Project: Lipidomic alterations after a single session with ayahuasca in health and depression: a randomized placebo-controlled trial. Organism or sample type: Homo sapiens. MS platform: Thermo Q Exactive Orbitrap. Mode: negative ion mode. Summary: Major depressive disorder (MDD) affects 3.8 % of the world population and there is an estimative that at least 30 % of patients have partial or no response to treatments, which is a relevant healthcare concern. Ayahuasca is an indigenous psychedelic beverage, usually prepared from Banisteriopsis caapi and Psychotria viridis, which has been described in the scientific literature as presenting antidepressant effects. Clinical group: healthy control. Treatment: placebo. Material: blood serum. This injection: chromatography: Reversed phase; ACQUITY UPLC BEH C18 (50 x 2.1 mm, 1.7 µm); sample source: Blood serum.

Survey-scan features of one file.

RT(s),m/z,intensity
805,270.9262,5.6e5
805,596.9572,5.0e5
805,202.9875,1.0e7
805,283.0287,5.9e6
805,360.9767,2.5e6
805,524.9828,1.6e6
805,442.9798,1.5e6
805,352.9291,1.1e6
805,514.9542,6.3e5
805,605.0240,5.4e5
805,682.9721,4.9e5
806,299.0061,3.2e7
806,538.9985,6.7e6
806,187.0098,1.7e6
806,476.9846,1.6e6
806,568.9482,1.1e6
806,254.9488,9.7e5
806,396.9831,7.9e5
806,269.0131,7.0e5
806,379.0036,5.9e5
806,428.9151,5.4e5
807,615.9881,9.1e5
807,656.9553,7.4e5
807,600.9693,6.8e5
807,501.0263,5.9e5
808,523.0209,1.6e6
808,378.9851,1.4e6
808,344.9990,1.0e6
808,703.0047,9.0e5
808,447.0350,7.1e5
808,334.9703,7.1e5
808,314.9802,5.7e5
808,201.0255,3.7e7
808,456.9956,1.5e7
808,350.9478,1.7e6
808,365.0315,1.7e6
808,599.0073,1.5e6
808,574.9516,6.8e5
808,352.9447,5.6e5
808,519.0019,5.4e5
808,554.9718,5.2e5
809,217.0030,2.2e8
809,374.9922,3.6e7
809,359.0148,1.3e7
809,532.9815,5.8e6
809,614.9846,5.1e6
809,220.9959,4.6e6
809,441.0178,3.7e6
809,517.0038,3.1e6
809,696.9879,2.7e6
809,621.0017,2.6e6
809,343.0371,1.2e6
809,690.9709,1.1e6
809,778.9915,9.3e5
809,302.9990,8.7e5
809,674.9930,6.5e5
810,772.9741,1.0e6
810,460.9886,6.0e5
810,756.9964,5.9e5
810,854.9768,5.1e5
810,681.0100,9.0e5
810,687.5722,6.2e5
811,217.0139,1.4e6
811,217.0118,1.1e6
812,518.0063,8.9e5
813,217.0862,6.0e5
813,216.9167,5.4e5
813,686.5690,1.6e6
813,659.5501,1.3e6
813,778.5873,6.3e5
814,216.9942,1.1e6
818,134.8651,6.0e5
820,132.8678,1.4e6
826,276.9313,9.4e5
826,200.9452,5.1e5
827,254.9493,8.7e5
827,194.9280,8.3e5
830,146.9659,1.5e7
